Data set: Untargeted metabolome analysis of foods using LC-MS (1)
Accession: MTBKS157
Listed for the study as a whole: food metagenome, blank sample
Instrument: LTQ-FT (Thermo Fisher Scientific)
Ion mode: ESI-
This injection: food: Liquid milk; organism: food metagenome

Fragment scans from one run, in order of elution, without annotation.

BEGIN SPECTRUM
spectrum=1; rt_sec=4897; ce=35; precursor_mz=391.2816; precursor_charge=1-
| m/e | norm. int. |
| :-: | :-: |
| 255.233 | 2 |
| 329.369 | 36 |
| 332.162 | 3 |
| 343.254 | 7 |
| 345.359 | 100 |
| 346.252 | 7 |
| 347.344 | 69 |
| 348.382 | 3 |
| 349.029 | 4 |
| 355.255 | 49 |
| 356.272 | 5 |
| 364.236 | 3 |
| 373.259 | 27 |
| 373.956 | 2 |
END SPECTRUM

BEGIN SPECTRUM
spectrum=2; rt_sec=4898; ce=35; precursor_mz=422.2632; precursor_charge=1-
| m/e | norm. int. |
| :-: | :-: |
| 139.938 | 4 |
| 195.957 | 100 |
| 201.909 | 2 |
| 279.998 | 4 |
| 326.076 | 4 |
| 358.402 | 18 |
| 361.341 | 41 |
| 376.828 | 5 |
| 377.797 | 7 |
| 380.367 | 8 |
| 386.176 | 23 |
| 403.358 | 4 |
| 404.391 | 14 |
| 405.139 | 5 |
END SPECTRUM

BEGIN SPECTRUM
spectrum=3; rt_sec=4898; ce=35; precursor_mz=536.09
| m/e | norm. int. |
| :-: | :-: |
| 236.166 | 8 |
| 241.137 | 6 |
| 258.166 | 7 |
| 286.973 | 6 |
| 385.132 | 9 |
| 434.464 | 8 |
| 445.760 | 8 |
| 476.382 | 15 |
| 479.095 | 17 |
| 491.580 | 13 |
| 498.256 | 20 |
| 500.039 | 100 |
| 517.207 | 10 |
| 518.489 | 13 |
END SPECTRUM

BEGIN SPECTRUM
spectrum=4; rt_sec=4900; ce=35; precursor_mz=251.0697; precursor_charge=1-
| m/e | norm. int. |
| :-: | :-: |
| 127.039 | 14 |
| 136.901 | 7 |
| 151.831 | 5 |
| 152.976 | 7 |
| 169.184 | 6 |
| 183.019 | 20 |
| 194.061 | 5 |
| 195.115 | 43 |
| 207.209 | 51 |
| 208.175 | 6 |
| 209.091 | 19 |
| 213.235 | 4 |
| 214.937 | 100 |
| 233.043 | 44 |
END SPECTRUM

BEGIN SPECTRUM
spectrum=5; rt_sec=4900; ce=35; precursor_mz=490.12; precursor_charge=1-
| m/e | norm. int. |
| :-: | :-: |
| 143.052 | 1 |
| 169.110 | 1 |
| 292.144 | 1 |
| 355.129 | 1 |
| 394.074 | 2 |
| 422.384 | 2 |
| 434.964 | 2 |
| 445.451 | 1 |
| 451.675 | 1 |
| 452.320 | 2 |
| 454.208 | 100 |
| 455.149 | 1 |
| 472.490 | 3 |
END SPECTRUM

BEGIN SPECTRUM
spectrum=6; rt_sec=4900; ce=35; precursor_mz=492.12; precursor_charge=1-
| m/e | norm. int. |
| :-: | :-: |
| 360.241 | 2 |
| 392.015 | 3 |
| 429.336 | 3 |
| 445.381 | 7 |
| 446.531 | 1 |
| 447.329 | 2 |
| 448.699 | 3 |
| 454.151 | 47 |
| 455.261 | 23 |
| 456.195 | 100 |
| 457.052 | 4 |
| 473.921 | 7 |
| 477.285 | 1 |
END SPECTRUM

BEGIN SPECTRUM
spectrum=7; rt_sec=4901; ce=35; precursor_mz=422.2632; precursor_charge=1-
| m/e | norm. int. |
| :-: | :-: |
| 140.090 | 17 |
| 152.923 | 11 |
| 170.969 | 8 |
| 196.104 | 93 |
| 296.095 | 7 |
| 314.267 | 8 |
| 322.192 | 7 |
| 332.239 | 14 |
| 350.153 | 7 |
| 361.299 | 100 |
| 376.040 | 15 |
| 384.272 | 8 |
| 386.149 | 11 |
| 404.135 | 15 |
END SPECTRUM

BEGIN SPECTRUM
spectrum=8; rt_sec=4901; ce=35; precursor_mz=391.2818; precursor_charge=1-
| m/e | norm. int. |
| :-: | :-: |
| 284.029 | 3 |
| 288.942 | 9 |
| 305.109 | 3 |
| 325.149 | 5 |
| 327.397 | 32 |
| 328.778 | 5 |
| 337.348 | 5 |
| 343.302 | 5 |
| 345.364 | 100 |
| 347.382 | 50 |
| 349.201 | 5 |
| 355.372 | 26 |
| 356.254 | 4 |
| 373.170 | 23 |
END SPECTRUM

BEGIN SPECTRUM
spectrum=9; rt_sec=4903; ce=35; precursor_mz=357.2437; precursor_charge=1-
| m/e | norm. int. |
| :-: | :-: |
| 156.930 | 2 |
| 243.223 | 1 |
| 255.181 | 2 |
| 257.160 | 3 |
| 263.267 | 2 |
| 271.261 | 3 |
| 285.303 | 7 |
| 297.299 | 3 |
| 301.237 | 2 |
| 313.106 | 3 |
| 319.148 | 1 |
| 323.354 | 12 |
| 339.246 | 100 |
| 341.322 | 16 |
END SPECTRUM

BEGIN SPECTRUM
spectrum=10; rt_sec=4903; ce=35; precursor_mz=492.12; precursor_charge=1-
| m/e | norm. int. |
| :-: | :-: |
| 396.014 | 2 |
| 420.339 | 1 |
| 446.349 | 2 |
| 449.468 | 3 |
| 454.305 | 50 |
| 455.277 | 21 |
| 456.276 | 100 |
| 457.294 | 2 |
| 473.387 | 2 |
| 474.188 | 5 |
| 477.086 | 1 |
END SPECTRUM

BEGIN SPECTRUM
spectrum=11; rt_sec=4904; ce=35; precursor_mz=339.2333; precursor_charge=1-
| m/e | norm. int. |
| :-: | :-: |
| 142.927 | 1 |
| 183.069 | 18 |
| 183.946 | 2 |
| 188.997 | 2 |
| 197.027 | 3 |
| 226.080 | 1 |
| 241.245 | 1 |
| 295.293 | 2 |
| 301.919 | 2 |
| 321.249 | 100 |
| 322.159 | 4 |
| 323.267 | 14 |
END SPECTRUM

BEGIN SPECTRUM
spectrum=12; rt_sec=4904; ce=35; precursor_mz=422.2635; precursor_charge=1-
| m/e | norm. int. |
| :-: | :-: |
| 139.948 | 11 |
| 196.019 | 100 |
| 272.293 | 6 |
| 283.320 | 6 |
| 341.708 | 7 |
| 360.434 | 12 |
| 361.439 | 61 |
| 376.187 | 5 |
| 378.393 | 10 |
| 386.208 | 8 |
| 387.314 | 5 |
| 403.787 | 7 |
| 405.028 | 23 |
| 407.655 | 10 |
END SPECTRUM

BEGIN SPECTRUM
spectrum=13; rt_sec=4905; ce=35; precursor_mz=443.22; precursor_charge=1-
| m/e | norm. int. |
| :-: | :-: |
| 283.254 | 22 |
| 299.211 | 22 |
| 309.221 | 14 |
| 339.133 | 28 |
| 341.185 | 32 |
| 353.338 | 50 |
| 371.392 | 18 |
| 386.973 | 28 |
| 388.362 | 15 |
| 389.291 | 43 |
| 397.129 | 68 |
| 398.304 | 22 |
| 407.102 | 30 |
| 425.148 | 100 |
END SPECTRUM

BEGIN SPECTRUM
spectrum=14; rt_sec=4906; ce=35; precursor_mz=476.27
| m/e | norm. int. |
| :-: | :-: |
| 279.249 | 100 |
| 431.821 | 2 |
| 439.913 | 3 |
| 458.008 | 2 |
END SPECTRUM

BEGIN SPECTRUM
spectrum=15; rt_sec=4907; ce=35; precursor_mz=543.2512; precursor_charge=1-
| m/e | norm. int. |
| :-: | :-: |
| 152.906 | 33 |
| 223.036 | 8 |
| 241.083 | 95 |
| 305.246 | 8 |
| 315.089 | 100 |
| 363.284 | 68 |
| 381.097 | 20 |
| 423.410 | 7 |
| 459.038 | 6 |
| 483.185 | 6 |
| 489.468 | 10 |
| 496.916 | 14 |
| 521.185 | 6 |
| 525.366 | 76 |
END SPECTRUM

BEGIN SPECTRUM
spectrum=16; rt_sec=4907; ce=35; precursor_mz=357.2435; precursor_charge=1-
| m/e | norm. int. |
| :-: | :-: |
| 227.179 | 2 |
| 229.232 | 2 |
| 241.135 | 2 |
| 243.205 | 3 |
| 267.256 | 2 |
| 271.249 | 3 |
| 285.094 | 6 |
| 297.329 | 2 |
| 299.338 | 2 |
| 301.245 | 2 |
| 313.268 | 4 |
| 325.371 | 2 |
| 339.286 | 100 |
| 341.328 | 12 |
END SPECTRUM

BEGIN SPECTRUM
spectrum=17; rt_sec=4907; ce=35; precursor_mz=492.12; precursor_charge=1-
| m/e | norm. int. |
| :-: | :-: |
| 209.234 | 2 |
| 326.058 | 1 |
| 375.435 | 2 |
| 399.245 | 1 |
| 425.176 | 2 |
| 445.546 | 3 |
| 446.408 | 4 |
| 454.275 | 49 |
| 455.312 | 30 |
| 456.226 | 100 |
| 457.252 | 3 |
| 473.419 | 1 |
| 474.068 | 3 |
| 477.192 | 2 |
END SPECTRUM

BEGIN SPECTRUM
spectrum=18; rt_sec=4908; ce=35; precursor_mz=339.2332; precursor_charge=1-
| m/e | norm. int. |
| :-: | :-: |
| 169.997 | 2 |
| 183.030 | 26 |
| 184.029 | 5 |
| 245.131 | 2 |
| 271.198 | 3 |
| 279.178 | 2 |
| 289.099 | 1 |
| 293.101 | 1 |
| 293.859 | 1 |
| 295.274 | 2 |
| 303.078 | 2 |
| 321.223 | 100 |
| 322.164 | 3 |
| 323.268 | 17 |
END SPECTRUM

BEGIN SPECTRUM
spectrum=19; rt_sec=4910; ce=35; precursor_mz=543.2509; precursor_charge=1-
| m/e | norm. int. |
| :-: | :-: |
| 152.976 | 14 |
| 227.284 | 71 |
| 241.049 | 100 |
| 252.960 | 3 |
| 292.930 | 5 |
| 315.102 | 80 |
| 363.062 | 44 |
| 381.374 | 16 |
| 420.941 | 3 |
| 496.930 | 16 |
| 497.678 | 14 |
| 499.356 | 5 |
| 525.425 | 43 |
| 527.520 | 3 |
END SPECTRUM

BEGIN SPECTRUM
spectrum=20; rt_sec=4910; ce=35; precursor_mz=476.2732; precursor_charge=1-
| m/e | norm. int. |
| :-: | :-: |
| 195.980 | 1 |
| 214.053 | 1 |
| 279.259 | 100 |
| 440.210 | 3 |
| 457.737 | 2 |
| 459.018 | 2 |
END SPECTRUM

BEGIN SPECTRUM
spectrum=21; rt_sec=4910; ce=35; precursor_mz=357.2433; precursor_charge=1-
| m/e | norm. int. |
| :-: | :-: |
| 185.048 | 2 |
| 213.250 | 2 |
| 227.073 | 2 |
| 243.167 | 4 |
| 255.264 | 3 |
| 271.069 | 3 |
| 297.206 | 2 |
| 299.300 | 3 |
| 311.097 | 4 |
| 315.343 | 3 |
| 323.392 | 13 |
| 338.774 | 6 |
| 339.399 | 100 |
| 340.815 | 1 |
END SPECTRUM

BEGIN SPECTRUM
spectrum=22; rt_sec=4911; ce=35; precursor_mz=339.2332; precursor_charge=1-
| m/e | norm. int. |
| :-: | :-: |
| 170.027 | 1 |
| 183.039 | 25 |
| 184.176 | 3 |
| 196.028 | 1 |
| 212.138 | 1 |
| 225.168 | 2 |
| 275.231 | 1 |
| 285.300 | 1 |
| 291.322 | 2 |
| 295.295 | 2 |
| 297.323 | 2 |
| 321.270 | 100 |
| 322.041 | 4 |
| 323.221 | 22 |
END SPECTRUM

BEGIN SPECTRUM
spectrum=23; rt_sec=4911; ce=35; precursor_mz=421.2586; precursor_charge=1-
| m/e | norm. int. |
| :-: | :-: |
| 271.084 | 12 |
| 307.962 | 8 |
| 321.212 | 12 |
| 325.285 | 25 |
| 339.407 | 44 |
| 341.271 | 82 |
| 357.331 | 48 |
| 377.402 | 20 |
| 383.164 | 11 |
| 384.843 | 33 |
| 403.128 | 100 |
| 404.044 | 40 |
| 405.255 | 17 |
| 412.134 | 17 |
END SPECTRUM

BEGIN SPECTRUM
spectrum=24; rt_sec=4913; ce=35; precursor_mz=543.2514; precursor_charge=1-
| m/e | norm. int. |
| :-: | :-: |
| 152.960 | 12 |
| 223.118 | 3 |
| 227.243 | 100 |
| 240.996 | 80 |
| 271.291 | 3 |
| 315.125 | 91 |
| 321.148 | 4 |
| 332.854 | 3 |
| 363.284 | 72 |
| 386.082 | 3 |
| 423.380 | 4 |
| 497.198 | 7 |
| 498.795 | 7 |
| 525.395 | 60 |
END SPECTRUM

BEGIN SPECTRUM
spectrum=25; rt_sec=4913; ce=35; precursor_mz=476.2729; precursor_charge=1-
| m/e | norm. int. |
| :-: | :-: |
| 196.137 | 3 |
| 279.337 | 100 |
| 344.218 | 1 |
| 438.154 | 2 |
| 440.061 | 2 |
| 457.755 | 3 |
| 459.118 | 1 |
END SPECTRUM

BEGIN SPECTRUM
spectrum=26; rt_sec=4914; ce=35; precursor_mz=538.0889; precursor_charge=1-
| m/e | norm. int. |
| :-: | :-: |
| 223.100 | 9 |
| 229.775 | 9 |
| 237.896 | 12 |
| 317.873 | 11 |
| 339.386 | 10 |
| 456.323 | 16 |
| 459.192 | 16 |
| 492.293 | 9 |
| 494.233 | 23 |
| 500.140 | 36 |
| 501.597 | 29 |
| 502.266 | 100 |
| 519.517 | 10 |
| 522.469 | 15 |
END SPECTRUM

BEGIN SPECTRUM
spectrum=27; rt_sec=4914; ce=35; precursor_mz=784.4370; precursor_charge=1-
| m/e | norm. int. |
| :-: | :-: |
| 429.960 | 1 |
| 439.048 | 2 |
| 454.216 | 100 |
| 468.524 | 2 |
| 546.023 | 1 |
| 657.237 | 3 |
| 709.535 | 1 |
| 721.162 | 1 |
| 748.437 | 17 |
| 765.440 | 3 |
END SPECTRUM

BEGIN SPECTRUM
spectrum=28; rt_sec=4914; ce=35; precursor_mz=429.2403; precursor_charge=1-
| m/e | norm. int. |
| :-: | :-: |
| 164.971 | 18 |
| 211.209 | 29 |
| 261.039 | 23 |
| 299.290 | 30 |
| 313.239 | 22 |
| 341.322 | 95 |
| 343.110 | 96 |
| 355.122 | 18 |
| 367.093 | 48 |
| 369.304 | 20 |
| 383.281 | 20 |
| 393.128 | 56 |
| 401.211 | 32 |
| 411.283 | 100 |
END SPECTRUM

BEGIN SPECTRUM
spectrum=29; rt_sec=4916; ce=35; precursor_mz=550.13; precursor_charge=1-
| m/e | norm. int. |
| :-: | :-: |
| 166.891 | 5 |
| 177.976 | 6 |
| 201.848 | 7 |
| 219.849 | 55 |
| 271.115 | 7 |
| 315.350 | 4 |
| 454.345 | 100 |
| 469.778 | 5 |
| 476.536 | 5 |
| 512.391 | 12 |
| 514.236 | 37 |
| 531.020 | 4 |
| 532.090 | 5 |
| 541.482 | 5 |
END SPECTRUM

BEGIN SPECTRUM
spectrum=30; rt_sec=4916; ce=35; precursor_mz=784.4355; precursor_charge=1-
| m/e | norm. int. |
| :-: | :-: |
| 454.181 | 100 |
| 626.900 | 3 |
| 642.441 | 2 |
| 652.439 | 2 |
| 725.870 | 2 |
| 738.038 | 2 |
| 748.613 | 37 |
| 760.958 | 9 |
END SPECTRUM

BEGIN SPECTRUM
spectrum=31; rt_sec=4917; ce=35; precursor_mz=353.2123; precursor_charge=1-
| m/e | norm. int. |
| :-: | :-: |
| 182.925 | 4 |
| 211.210 | 3 |
| 243.114 | 2 |
| 257.295 | 2 |
| 259.109 | 13 |
| 309.357 | 4 |
| 314.997 | 4 |
| 316.171 | 4 |
| 317.190 | 7 |
| 319.134 | 3 |
| 325.217 | 3 |
| 335.349 | 100 |
| 336.249 | 2 |
| 337.333 | 15 |
END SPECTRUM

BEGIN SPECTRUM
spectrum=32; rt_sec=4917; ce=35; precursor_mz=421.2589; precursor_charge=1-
| m/e | norm. int. |
| :-: | :-: |
| 320.334 | 12 |
| 325.232 | 17 |
| 339.263 | 22 |
| 341.321 | 100 |
| 342.203 | 11 |
| 357.345 | 42 |
| 375.125 | 15 |
| 377.680 | 6 |
| 378.323 | 6 |
| 382.835 | 9 |
| 385.176 | 11 |
| 386.105 | 16 |
| 403.173 | 59 |
| 404.287 | 8 |
END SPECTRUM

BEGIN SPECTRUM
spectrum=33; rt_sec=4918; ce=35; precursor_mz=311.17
| m/e | norm. int. |
| :-: | :-: |
| 182.963 | 91 |
| 183.892 | 23 |
| 197.028 | 7 |
| 198.102 | 3 |
| 211.020 | 3 |
| 212.138 | 4 |
| 226.100 | 3 |
| 227.263 | 3 |
| 239.266 | 13 |
| 247.256 | 4 |
| 249.241 | 9 |
| 253.147 | 4 |
| 267.289 | 30 |
| 293.289 | 100 |
END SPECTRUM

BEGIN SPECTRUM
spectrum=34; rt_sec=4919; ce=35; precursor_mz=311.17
| m/e | norm. int. |
| :-: | :-: |
| 182.979 | 100 |
| 183.982 | 11 |
| 195.193 | 4 |
| 197.040 | 7 |
| 198.072 | 10 |
| 225.020 | 3 |
| 239.256 | 7 |
| 247.242 | 6 |
| 249.242 | 20 |
| 253.146 | 3 |
| 267.191 | 35 |
| 281.194 | 4 |
| 283.333 | 3 |
| 293.234 | 94 |
END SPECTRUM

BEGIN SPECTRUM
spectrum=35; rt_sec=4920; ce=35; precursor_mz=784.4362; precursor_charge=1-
| m/e | norm. int. |
| :-: | :-: |
| 439.146 | 7 |
| 452.981 | 1 |
| 454.268 | 100 |
| 456.308 | 1 |
| 465.537 | 1 |
| 468.677 | 1 |
| 703.324 | 2 |
| 746.315 | 1 |
| 748.475 | 19 |
| 766.868 | 6 |
END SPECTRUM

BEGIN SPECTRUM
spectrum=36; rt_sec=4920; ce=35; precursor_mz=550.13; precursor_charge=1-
| m/e | norm. int. |
| :-: | :-: |
| 177.829 | 4 |
| 201.895 | 32 |
| 219.889 | 68 |
| 281.030 | 3 |
| 297.920 | 4 |
| 454.266 | 100 |
| 461.514 | 4 |
| 476.309 | 6 |
| 504.131 | 11 |
| 504.948 | 3 |
| 512.124 | 11 |
| 514.302 | 38 |
| 531.880 | 12 |
| 532.922 | 8 |
END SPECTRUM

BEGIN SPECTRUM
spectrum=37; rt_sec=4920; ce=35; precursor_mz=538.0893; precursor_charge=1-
| m/e | norm. int. |
| :-: | :-: |
| 179.915 | 10 |
| 219.851 | 7 |
| 222.975 | 8 |
| 310.157 | 7 |
| 459.021 | 6 |
| 463.226 | 11 |
| 464.317 | 11 |
| 481.882 | 14 |
| 484.197 | 36 |
| 493.058 | 9 |
| 494.553 | 10 |
| 499.981 | 37 |
| 501.930 | 100 |
| 522.917 | 11 |
END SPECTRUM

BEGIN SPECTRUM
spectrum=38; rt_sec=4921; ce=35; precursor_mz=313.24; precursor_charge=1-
| m/e | norm. int. |
| :-: | :-: |
| 128.970 | 6 |
| 183.202 | 14 |
| 185.155 | 13 |
| 197.192 | 11 |
| 227.224 | 12 |
| 229.116 | 10 |
| 253.235 | 9 |
| 267.286 | 22 |
| 269.295 | 58 |
| 277.127 | 12 |
| 285.300 | 12 |
| 295.302 | 100 |
| 297.268 | 10 |
| 305.209 | 7 |
END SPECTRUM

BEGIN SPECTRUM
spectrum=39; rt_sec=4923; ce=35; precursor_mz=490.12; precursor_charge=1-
| m/e | norm. int. |
| :-: | :-: |
| 279.128 | 3 |
| 430.094 | 2 |
| 435.935 | 1 |
| 443.381 | 3 |
| 452.295 | 2 |
| 454.240 | 100 |
| 455.372 | 3 |
| 471.267 | 4 |
END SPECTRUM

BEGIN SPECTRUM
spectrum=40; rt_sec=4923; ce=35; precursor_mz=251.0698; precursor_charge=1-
| m/e | norm. int. |
| :-: | :-: |
| 118.984 | 8 |
| 126.925 | 7 |
| 177.118 | 15 |
| 179.193 | 25 |
| 183.196 | 8 |
| 183.797 | 8 |
| 189.078 | 11 |
| 195.146 | 40 |
| 207.122 | 54 |
| 208.087 | 18 |
| 214.971 | 100 |
| 222.113 | 12 |
| 223.224 | 30 |
| 233.099 | 51 |
END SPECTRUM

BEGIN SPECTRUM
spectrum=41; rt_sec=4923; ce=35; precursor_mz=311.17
| m/e | norm. int. |
| :-: | :-: |
| 182.985 | 100 |
| 184.103 | 19 |
| 195.234 | 4 |
| 197.058 | 8 |
| 225.112 | 9 |
| 226.095 | 5 |
| 239.161 | 8 |
| 247.090 | 7 |
| 249.264 | 19 |
| 265.261 | 8 |
| 267.201 | 42 |
| 283.092 | 5 |
| 293.195 | 85 |
| 295.113 | 4 |
END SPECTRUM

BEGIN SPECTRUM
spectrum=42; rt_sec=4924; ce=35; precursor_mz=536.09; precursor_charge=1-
| m/e | norm. int. |
| :-: | :-: |
| 217.904 | 6 |
| 280.130 | 6 |
| 408.398 | 11 |
| 414.211 | 6 |
| 440.118 | 5 |
| 476.345 | 5 |
| 489.960 | 6 |
| 491.372 | 10 |
| 498.440 | 14 |
| 499.475 | 14 |
| 500.094 | 100 |
| 517.483 | 9 |
| 519.520 | 7 |
| 521.383 | 6 |
END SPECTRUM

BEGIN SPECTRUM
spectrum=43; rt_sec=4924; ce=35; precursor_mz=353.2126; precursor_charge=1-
| m/e | norm. int. |
| :-: | :-: |
| 150.893 | 1 |
| 183.061 | 1 |
| 197.014 | 1 |
| 259.300 | 6 |
| 277.725 | 2 |
| 281.245 | 2 |
| 309.297 | 4 |
| 314.718 | 1 |
| 315.898 | 4 |
| 317.162 | 8 |
| 318.053 | 2 |
| 335.326 | 100 |
| 336.242 | 3 |
| 337.356 | 24 |
END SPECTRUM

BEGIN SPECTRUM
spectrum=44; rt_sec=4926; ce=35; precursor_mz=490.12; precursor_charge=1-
| m/e | norm. int. |
| :-: | :-: |
| 259.110 | 1 |
| 279.271 | 1 |
| 394.023 | 3 |
| 405.041 | 1 |
| 452.112 | 3 |
| 454.190 | 100 |
| 455.141 | 2 |
| 471.411 | 1 |
| 472.441 | 2 |
| 473.477 | 1 |
END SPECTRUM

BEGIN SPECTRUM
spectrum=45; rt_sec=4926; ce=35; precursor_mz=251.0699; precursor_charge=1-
| m/e | norm. int. |
| :-: | :-: |
| 84.979 | 5 |
| 120.913 | 7 |
| 158.951 | 5 |
| 160.874 | 16 |
| 165.098 | 6 |
| 169.122 | 7 |
| 195.159 | 45 |
| 205.019 | 25 |
| 207.180 | 47 |
| 207.880 | 10 |
| 214.861 | 100 |
| 230.231 | 10 |
| 233.097 | 45 |
| 234.875 | 8 |
END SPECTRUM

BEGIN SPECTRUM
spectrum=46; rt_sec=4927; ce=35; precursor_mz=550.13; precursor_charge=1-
| m/e | norm. int. |
| :-: | :-: |
| 201.789 | 23 |
| 219.848 | 63 |
| 272.040 | 4 |
| 280.208 | 7 |
| 317.274 | 5 |
| 370.196 | 4 |
| 378.005 | 4 |
| 454.250 | 100 |
| 460.152 | 6 |
| 487.385 | 7 |
| 496.383 | 4 |
| 504.510 | 8 |
| 514.141 | 62 |
| 531.420 | 8 |
END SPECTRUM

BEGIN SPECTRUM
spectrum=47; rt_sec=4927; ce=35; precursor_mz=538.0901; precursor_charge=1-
| m/e | norm. int. |
| :-: | :-: |
| 204.917 | 7 |
| 222.963 | 10 |
| 252.733 | 9 |
| 281.710 | 6 |
| 408.053 | 17 |
| 423.322 | 11 |
| 492.274 | 16 |
| 493.437 | 8 |
| 499.530 | 11 |
| 500.352 | 31 |
| 502.187 | 100 |
| 510.326 | 7 |
| 519.955 | 9 |
| 520.769 | 8 |
END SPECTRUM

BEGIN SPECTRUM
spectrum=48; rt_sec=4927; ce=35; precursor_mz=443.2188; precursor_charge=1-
| m/e | norm. int. |
| :-: | :-: |
| 192.144 | 35 |
| 259.255 | 47 |
| 321.189 | 26 |
| 335.293 | 80 |
| 353.418 | 71 |
| 364.324 | 34 |
| 383.389 | 56 |
| 387.357 | 41 |
| 388.671 | 29 |
| 389.372 | 100 |
| 397.280 | 24 |
| 399.193 | 60 |
| 407.146 | 55 |
| 425.326 | 57 |
END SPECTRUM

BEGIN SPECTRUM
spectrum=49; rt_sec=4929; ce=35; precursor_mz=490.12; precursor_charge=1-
| m/e | norm. int. |
| :-: | :-: |
| 336.080 | 1 |
| 383.226 | 1 |
| 399.385 | 1 |
| 417.756 | 2 |
| 422.779 | 3 |
| 443.422 | 1 |
| 452.080 | 2 |
| 454.200 | 100 |
| 460.833 | 3 |
| 471.235 | 3 |
| 472.258 | 2 |
END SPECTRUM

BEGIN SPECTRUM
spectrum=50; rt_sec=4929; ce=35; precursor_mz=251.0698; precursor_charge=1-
| m/e | norm. int. |
| :-: | :-: |
| 101.107 | 8 |
| 160.913 | 12 |
| 168.992 | 5 |
| 179.068 | 7 |
| 189.116 | 5 |
| 193.006 | 18 |
| 195.203 | 6 |
| 207.174 | 24 |
| 208.223 | 27 |
| 209.261 | 40 |
| 214.824 | 100 |
| 220.235 | 7 |
| 223.016 | 55 |
| 233.072 | 67 |
END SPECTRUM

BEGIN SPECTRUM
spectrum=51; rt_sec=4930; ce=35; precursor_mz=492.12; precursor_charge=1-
| m/e | norm. int. |
| :-: | :-: |
| 241.281 | 2 |
| 403.067 | 1 |
| 405.766 | 1 |
| 411.227 | 1 |
| 418.277 | 1 |
| 439.124 | 2 |
| 445.367 | 2 |
| 454.201 | 40 |
| 455.310 | 18 |
| 456.256 | 100 |
| 475.556 | 1 |
END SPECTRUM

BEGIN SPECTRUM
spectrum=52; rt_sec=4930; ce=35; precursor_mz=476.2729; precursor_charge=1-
| m/e | norm. int. |
| :-: | :-: |
| 196.071 | 2 |
| 196.999 | 2 |
| 214.194 | 2 |
| 279.245 | 100 |
| 280.335 | 52 |
| 393.045 | 9 |
| 395.179 | 1 |
| 413.133 | 11 |
| 431.248 | 1 |
| 433.177 | 2 |
| 441.158 | 2 |
| 442.295 | 1 |
| 448.154 | 1 |
| 459.210 | 4 |
END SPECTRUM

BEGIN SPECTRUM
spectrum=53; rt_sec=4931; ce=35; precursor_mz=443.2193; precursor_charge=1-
| m/e | norm. int. |
| :-: | :-: |
| 158.936 | 19 |
| 197.200 | 20 |
| 209.045 | 16 |
| 253.245 | 20 |
| 259.214 | 17 |
| 335.265 | 19 |
| 353.400 | 72 |
| 388.397 | 20 |
| 397.243 | 21 |
| 406.034 | 34 |
| 407.330 | 92 |
| 423.290 | 17 |
| 424.444 | 86 |
| 425.463 | 100 |
END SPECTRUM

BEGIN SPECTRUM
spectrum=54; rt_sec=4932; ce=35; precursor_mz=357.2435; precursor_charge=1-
| m/e | norm. int. |
| :-: | :-: |
| 187.112 | 1 |
| 215.156 | 1 |
| 229.128 | 4 |
| 243.202 | 3 |
| 257.087 | 2 |
| 263.313 | 3 |
| 271.312 | 3 |
| 285.259 | 2 |
| 311.224 | 1 |
| 313.322 | 2 |
| 321.132 | 3 |
| 323.365 | 10 |
| 339.363 | 100 |
| 341.323 | 14 |
END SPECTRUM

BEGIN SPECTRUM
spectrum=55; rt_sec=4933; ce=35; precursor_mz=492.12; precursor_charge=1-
| m/e | norm. int. |
| :-: | :-: |
| 202.995 | 1 |
| 304.213 | 2 |
| 443.373 | 2 |
| 445.419 | 3 |
| 446.315 | 2 |
| 447.249 | 2 |
| 454.232 | 36 |
| 455.232 | 21 |
| 456.303 | 100 |
| 457.356 | 1 |
| 474.709 | 3 |
END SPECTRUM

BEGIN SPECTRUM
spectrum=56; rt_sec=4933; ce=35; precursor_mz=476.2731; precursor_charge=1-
| m/e | norm. int. |
| :-: | :-: |
| 196.010 | 2 |
| 214.056 | 1 |
| 279.287 | 100 |
| 393.130 | 13 |
| 413.087 | 8 |
| 430.924 | 1 |
| 441.121 | 2 |
| 442.195 | 1 |
| 459.087 | 2 |
END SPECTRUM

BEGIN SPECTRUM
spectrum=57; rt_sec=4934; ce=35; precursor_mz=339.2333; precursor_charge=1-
| m/e | norm. int. |
| :-: | :-: |
| 183.041 | 19 |
| 184.048 | 3 |
| 197.120 | 2 |
| 198.207 | 1 |
| 207.164 | 2 |
| 267.153 | 2 |
| 271.218 | 2 |
| 295.260 | 4 |
| 321.313 | 100 |
| 323.239 | 17 |
| 339.237 | 3 |
END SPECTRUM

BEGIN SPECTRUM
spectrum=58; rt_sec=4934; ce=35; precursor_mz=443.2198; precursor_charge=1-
| m/e | norm. int. |
| :-: | :-: |
| 194.902 | 11 |
| 314.316 | 15 |
| 335.131 | 30 |
| 337.305 | 11 |
| 353.328 | 31 |
| 363.290 | 15 |
| 373.097 | 12 |
| 387.476 | 27 |
| 397.015 | 30 |
| 405.191 | 19 |
| 407.210 | 61 |
| 424.337 | 23 |
| 425.389 | 100 |
| 426.216 | 26 |
END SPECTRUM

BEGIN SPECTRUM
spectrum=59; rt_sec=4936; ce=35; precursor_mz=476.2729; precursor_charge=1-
| m/e | norm. int. |
| :-: | :-: |
| 196.054 | 2 |
| 279.286 | 100 |
| 440.157 | 1 |
| 457.773 | 1 |
END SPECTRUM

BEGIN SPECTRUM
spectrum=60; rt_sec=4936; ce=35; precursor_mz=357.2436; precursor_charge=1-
| m/e | norm. int. |
| :-: | :-: |
| 227.234 | 4 |
| 243.183 | 4 |
| 255.194 | 5 |
| 257.229 | 4 |
| 263.319 | 4 |
| 269.267 | 3 |
| 271.201 | 2 |
| 285.222 | 6 |
| 299.371 | 3 |
| 313.328 | 4 |
| 321.056 | 3 |
| 323.397 | 13 |
| 339.276 | 100 |
| 341.288 | 16 |
END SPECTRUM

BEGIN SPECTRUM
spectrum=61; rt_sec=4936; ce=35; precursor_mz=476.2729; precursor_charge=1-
| m/e | norm. int. |
| :-: | :-: |
| 195.972 | 3 |
| 210.816 | 1 |
| 214.198 | 1 |
| 279.260 | 100 |
| 280.334 | 41 |
| 393.058 | 10 |
| 413.033 | 8 |
| 433.211 | 1 |
| 459.405 | 2 |
END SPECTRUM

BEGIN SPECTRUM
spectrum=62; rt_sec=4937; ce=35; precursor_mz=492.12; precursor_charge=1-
| m/e | norm. int. |
| :-: | :-: |
| 295.092 | 1 |
| 325.151 | 2 |
| 393.416 | 1 |
| 443.327 | 1 |
| 445.388 | 4 |
| 448.467 | 1 |
| 454.265 | 50 |
| 455.235 | 25 |
| 456.298 | 100 |
| 457.158 | 5 |
| 473.274 | 5 |
| 475.020 | 6 |
END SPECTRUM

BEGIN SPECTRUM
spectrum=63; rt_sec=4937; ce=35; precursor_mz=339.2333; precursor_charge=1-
| m/e | norm. int. |
| :-: | :-: |
| 168.816 | 1 |
| 170.014 | 2 |
| 183.038 | 19 |
| 183.976 | 6 |
| 184.976 | 1 |
| 225.187 | 2 |
| 239.065 | 1 |
| 255.279 | 2 |
| 295.292 | 8 |
| 303.290 | 3 |
| 311.247 | 2 |
| 321.240 | 100 |
| 321.927 | 3 |
| 323.322 | 15 |
END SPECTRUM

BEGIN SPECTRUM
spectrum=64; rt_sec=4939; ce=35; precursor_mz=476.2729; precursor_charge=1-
| m/e | norm. int. |
| :-: | :-: |
| 196.088 | 3 |
| 214.062 | 1 |
| 279.253 | 100 |
END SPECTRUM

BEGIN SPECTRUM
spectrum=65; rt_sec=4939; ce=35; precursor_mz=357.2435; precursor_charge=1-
| m/e | norm. int. |
| :-: | :-: |
| 215.155 | 3 |
| 229.233 | 3 |
| 243.100 | 3 |
| 255.260 | 2 |
| 257.232 | 3 |
| 273.137 | 3 |
| 283.257 | 2 |
| 285.298 | 5 |
| 296.925 | 2 |
| 299.137 | 5 |
| 313.285 | 2 |
| 323.258 | 11 |
| 339.285 | 100 |
| 341.209 | 14 |
END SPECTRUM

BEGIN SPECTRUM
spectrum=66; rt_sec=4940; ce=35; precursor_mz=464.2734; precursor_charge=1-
| m/e | norm. int. |
| :-: | :-: |
| 196.150 | 2 |
| 213.957 | 1 |
| 267.319 | 100 |
| 418.125 | 2 |
| 420.350 | 1 |
| 428.065 | 3 |
| 446.396 | 6 |
| 447.465 | 4 |
| 449.475 | 1 |
END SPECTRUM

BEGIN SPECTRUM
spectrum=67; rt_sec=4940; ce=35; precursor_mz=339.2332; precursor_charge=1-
| m/e | norm. int. |
| :-: | :-: |
| 183.095 | 29 |
| 184.099 | 3 |
| 227.170 | 2 |
| 239.268 | 1 |
| 258.094 | 2 |
| 270.940 | 2 |
| 295.145 | 3 |
| 299.070 | 1 |
| 302.110 | 1 |
| 321.261 | 100 |
| 322.270 | 1 |
| 323.286 | 18 |
END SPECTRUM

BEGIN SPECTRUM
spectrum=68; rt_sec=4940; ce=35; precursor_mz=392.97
| m/e | norm. int. |
| :-: | :-: |
| 167.122 | 9 |
| 193.155 | 6 |
| 243.035 | 100 |
| 268.130 | 6 |
| 323.985 | 22 |
| 325.316 | 18 |
| 346.104 | 8 |
| 347.262 | 6 |
| 349.415 | 12 |
| 355.281 | 15 |
| 357.276 | 16 |
| 374.415 | 24 |
| 375.270 | 12 |
| 376.948 | 6 |
END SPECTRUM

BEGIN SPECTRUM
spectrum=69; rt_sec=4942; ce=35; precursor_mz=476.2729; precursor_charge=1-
| m/e | norm. int. |
| :-: | :-: |
| 196.067 | 1 |
| 214.077 | 1 |
| 279.261 | 100 |
END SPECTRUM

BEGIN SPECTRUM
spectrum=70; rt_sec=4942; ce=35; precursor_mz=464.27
| m/e | norm. int. |
| :-: | :-: |
| 196.105 | 2 |
| 214.082 | 1 |
| 267.305 | 100 |
| 417.972 | 1 |
| 420.117 | 1 |
| 420.764 | 2 |
| 426.107 | 2 |
| 428.297 | 4 |
| 436.502 | 2 |
| 446.192 | 3 |
| 447.366 | 6 |
END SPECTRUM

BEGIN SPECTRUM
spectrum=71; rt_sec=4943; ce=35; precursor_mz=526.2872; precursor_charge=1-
| m/e | norm. int. |
| :-: | :-: |
| 182.085 | 2 |
| 196.121 | 3 |
| 285.341 | 9 |
| 315.239 | 2 |
| 329.358 | 100 |
| 433.689 | 4 |
| 436.369 | 2 |
| 466.218 | 5 |
| 480.340 | 3 |
| 482.476 | 1 |
| 488.407 | 2 |
| 489.963 | 8 |
| 507.389 | 4 |
| 509.411 | 4 |
END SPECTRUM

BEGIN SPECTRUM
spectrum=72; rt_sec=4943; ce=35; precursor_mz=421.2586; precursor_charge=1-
| m/e | norm. int. |
| :-: | :-: |
| 152.984 | 2 |
| 297.282 | 3 |
| 325.352 | 3 |
| 339.388 | 7 |
| 341.318 | 100 |
| 342.355 | 8 |
| 343.291 | 3 |
| 348.114 | 2 |
| 357.419 | 18 |
| 359.262 | 2 |
| 375.176 | 3 |
| 384.267 | 3 |
| 385.132 | 5 |
| 403.250 | 20 |
END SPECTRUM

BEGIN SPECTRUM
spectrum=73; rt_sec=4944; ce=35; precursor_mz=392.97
| m/e | norm. int. |
| :-: | :-: |
| 193.077 | 11 |
| 243.033 | 100 |
| 255.135 | 6 |
| 303.275 | 2 |
| 318.310 | 6 |
| 324.139 | 12 |
| 327.990 | 5 |
| 343.095 | 15 |
| 348.082 | 4 |
| 349.294 | 12 |
| 350.064 | 5 |
| 357.088 | 6 |
| 363.062 | 3 |
| 374.980 | 27 |
END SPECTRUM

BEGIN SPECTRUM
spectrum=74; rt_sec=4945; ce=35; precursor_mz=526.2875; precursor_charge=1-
| m/e | norm. int. |
| :-: | :-: |
| 195.855 | 2 |
| 285.314 | 13 |
| 329.402 | 100 |
| 396.368 | 2 |
| 439.234 | 2 |
| 442.265 | 2 |
| 453.490 | 2 |
| 466.052 | 2 |
| 480.217 | 3 |
| 482.357 | 3 |
| 488.252 | 4 |
| 489.973 | 2 |
| 507.995 | 3 |
| 509.350 | 6 |
END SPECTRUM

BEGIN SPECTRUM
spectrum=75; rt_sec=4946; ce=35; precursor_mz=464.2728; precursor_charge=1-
| m/e | norm. int. |
| :-: | :-: |
| 195.993 | 100 |
| 214.118 | 54 |
| 373.870 | 39 |
| 376.076 | 39 |
| 396.370 | 33 |
| 403.119 | 32 |
| 404.292 | 32 |
| 409.853 | 46 |
| 418.663 | 40 |
| 421.042 | 45 |
| 428.065 | 84 |
| 445.777 | 65 |
| 446.947 | 89 |
| 448.365 | 49 |
END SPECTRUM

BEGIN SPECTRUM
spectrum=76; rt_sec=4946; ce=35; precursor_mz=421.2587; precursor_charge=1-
| m/e | norm. int. |
| :-: | :-: |
| 153.013 | 4 |
| 212.951 | 4 |
| 325.196 | 8 |
| 339.233 | 6 |
| 341.327 | 100 |
| 342.322 | 12 |
| 349.386 | 4 |
| 351.206 | 3 |
| 357.323 | 20 |
| 375.050 | 10 |
| 386.235 | 4 |
| 389.396 | 4 |
| 403.454 | 17 |
| 404.151 | 2 |
END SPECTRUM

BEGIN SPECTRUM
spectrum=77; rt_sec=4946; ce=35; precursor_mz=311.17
| m/e | norm. int. |
| :-: | :-: |
| 183.040 | 100 |
| 183.994 | 12 |
| 197.179 | 8 |
| 227.188 | 3 |
| 239.268 | 3 |
| 247.239 | 7 |
| 248.212 | 3 |
| 249.305 | 18 |
| 251.273 | 3 |
| 253.137 | 8 |
| 266.225 | 3 |
| 267.202 | 22 |
| 293.291 | 95 |
| 295.131 | 3 |
END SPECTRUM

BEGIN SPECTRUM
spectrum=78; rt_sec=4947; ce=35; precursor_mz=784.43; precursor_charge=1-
| m/e | norm. int. |
| :-: | :-: |
| 269.181 | 3 |
| 368.826 | 3 |
| 406.349 | 4 |
| 410.244 | 1 |
| 440.507 | 2 |
| 454.221 | 100 |
| 573.062 | 6 |
| 729.866 | 3 |
| 734.311 | 4 |
| 748.633 | 20 |
| 755.340 | 2 |
| 765.955 | 3 |
| 770.699 | 4 |
| 779.171 | 2 |
END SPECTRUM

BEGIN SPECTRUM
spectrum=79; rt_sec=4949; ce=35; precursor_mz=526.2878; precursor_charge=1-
| m/e | norm. int. |
| :-: | :-: |
| 196.131 | 1 |
| 214.069 | 2 |
| 231.264 | 1 |
| 329.384 | 100 |
| 457.169 | 1 |
| 466.456 | 3 |
| 487.916 | 2 |
| 490.002 | 3 |
| 507.328 | 1 |
| 509.383 | 2 |
END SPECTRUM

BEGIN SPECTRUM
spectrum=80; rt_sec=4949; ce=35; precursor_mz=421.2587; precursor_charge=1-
| m/e | norm. int. |
| :-: | :-: |
| 196.152 | 2 |
| 259.312 | 2 |
| 321.251 | 2 |
| 325.342 | 8 |
| 328.925 | 2 |
| 339.320 | 10 |
| 341.172 | 100 |
| 342.147 | 12 |
| 343.199 | 2 |
| 357.300 | 11 |
| 374.952 | 4 |
| 377.236 | 2 |
| 385.298 | 5 |
| 402.971 | 10 |
END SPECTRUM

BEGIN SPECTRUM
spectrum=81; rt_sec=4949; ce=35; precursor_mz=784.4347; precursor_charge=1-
| m/e | norm. int. |
| :-: | :-: |
| 234.993 | 2 |
| 422.024 | 4 |
| 439.275 | 5 |
| 454.332 | 100 |
| 485.250 | 2 |
| 531.890 | 2 |
| 600.704 | 2 |
| 681.681 | 1 |
| 748.335 | 28 |
| 752.436 | 1 |
| 764.272 | 3 |
| 765.797 | 4 |
| 766.667 | 7 |
| 769.871 | 9 |
END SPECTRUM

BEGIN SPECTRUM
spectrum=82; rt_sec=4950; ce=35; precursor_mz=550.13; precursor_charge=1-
| m/e | norm. int. |
| :-: | :-: |
| 201.845 | 32 |
| 219.828 | 82 |
| 248.185 | 3 |
| 288.083 | 4 |
| 299.863 | 8 |
| 362.986 | 4 |
| 365.776 | 3 |
| 433.174 | 4 |
| 436.164 | 5 |
| 454.138 | 100 |
| 460.088 | 5 |
| 474.211 | 5 |
| 503.717 | 11 |
| 514.227 | 54 |
END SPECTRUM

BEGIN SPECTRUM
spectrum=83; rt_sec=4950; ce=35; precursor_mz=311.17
| m/e | norm. int. |
| :-: | :-: |
| 169.881 | 4 |
| 171.085 | 3 |
| 182.984 | 100 |
| 184.028 | 14 |
| 195.163 | 4 |
| 197.001 | 7 |
| 198.035 | 4 |
| 225.166 | 7 |
| 239.187 | 4 |
| 243.243 | 4 |
| 249.294 | 17 |
| 274.999 | 3 |
| 283.337 | 5 |
| 293.289 | 87 |
END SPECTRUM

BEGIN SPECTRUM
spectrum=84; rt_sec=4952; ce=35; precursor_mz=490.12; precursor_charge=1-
| m/e | norm. int. |
| :-: | :-: |
| 279.195 | 3 |
| 443.223 | 1 |
| 444.298 | 1 |
| 451.156 | 1 |
| 454.131 | 100 |
| 455.219 | 4 |
| 472.296 | 1 |
END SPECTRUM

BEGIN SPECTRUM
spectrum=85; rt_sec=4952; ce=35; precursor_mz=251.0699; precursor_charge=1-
| m/e | norm. int. |
| :-: | :-: |
| 88.962 | 19 |
| 96.878 | 10 |
| 160.864 | 18 |
| 181.214 | 11 |
| 195.080 | 12 |
| 204.962 | 15 |
| 207.003 | 100 |
| 208.166 | 13 |
| 209.185 | 58 |
| 214.933 | 82 |
| 222.113 | 13 |
| 223.267 | 37 |
| 232.829 | 25 |
| 235.171 | 21 |
END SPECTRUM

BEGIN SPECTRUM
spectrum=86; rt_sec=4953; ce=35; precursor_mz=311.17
| m/e | norm. int. |
| :-: | :-: |
| 169.912 | 5 |
| 183.019 | 90 |
| 184.055 | 22 |
| 184.883 | 4 |
| 196.984 | 9 |
| 197.925 | 4 |
| 239.289 | 3 |
| 247.170 | 4 |
| 249.289 | 15 |
| 267.279 | 17 |
| 274.991 | 4 |
| 292.129 | 4 |
| 293.295 | 100 |
| 295.154 | 4 |
END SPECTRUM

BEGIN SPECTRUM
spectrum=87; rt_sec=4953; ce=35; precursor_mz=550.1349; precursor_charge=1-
| m/e | norm. int. |
| :-: | :-: |
| 201.018 | 8 |
| 201.921 | 14 |
| 219.877 | 94 |
| 280.025 | 9 |
| 326.892 | 8 |
| 454.281 | 100 |
| 459.940 | 9 |
| 476.543 | 19 |
| 486.552 | 8 |
| 496.132 | 8 |
| 506.970 | 7 |
| 514.113 | 55 |
| 532.308 | 7 |
| 535.383 | 8 |
END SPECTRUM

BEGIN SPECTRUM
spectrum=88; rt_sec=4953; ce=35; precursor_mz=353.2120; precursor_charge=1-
| m/e | norm. int. |
| :-: | :-: |
| 152.893 | 2 |
| 183.060 | 4 |
| 184.101 | 2 |
| 211.228 | 2 |
| 237.150 | 2 |
| 309.220 | 8 |
| 315.156 | 4 |
| 316.020 | 4 |
| 316.913 | 8 |
| 333.219 | 2 |
| 335.187 | 100 |
| 335.840 | 2 |
| 337.218 | 25 |
| 338.338 | 3 |
END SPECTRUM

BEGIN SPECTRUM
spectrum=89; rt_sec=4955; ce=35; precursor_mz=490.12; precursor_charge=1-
| m/e | norm. int. |
| :-: | :-: |
| 444.327 | 2 |
| 446.537 | 1 |
| 452.179 | 3 |
| 454.179 | 100 |
| 455.170 | 3 |
| 472.195 | 2 |
END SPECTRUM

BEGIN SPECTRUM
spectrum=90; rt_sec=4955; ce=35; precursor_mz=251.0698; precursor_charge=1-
| m/e | norm. int. |
| :-: | :-: |
| 84.923 | 26 |
| 95.003 | 9 |
| 134.986 | 14 |
| 160.908 | 24 |
| 178.876 | 10 |
| 182.080 | 23 |
| 191.011 | 11 |
| 195.069 | 10 |
| 197.240 | 9 |
| 206.934 | 64 |
| 214.843 | 100 |
| 222.005 | 12 |
| 223.112 | 50 |
| 233.007 | 54 |
END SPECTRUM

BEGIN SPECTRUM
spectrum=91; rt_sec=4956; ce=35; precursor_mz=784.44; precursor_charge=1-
| m/e | norm. int. |
| :-: | :-: |
| 425.859 | 3 |
| 439.444 | 3 |
| 454.281 | 100 |
| 502.399 | 2 |
| 539.861 | 2 |
| 551.087 | 2 |
| 599.709 | 2 |
| 698.807 | 3 |
| 708.359 | 3 |
| 737.945 | 5 |
| 748.571 | 22 |
| 762.273 | 2 |
| 765.889 | 6 |
| 767.562 | 3 |
END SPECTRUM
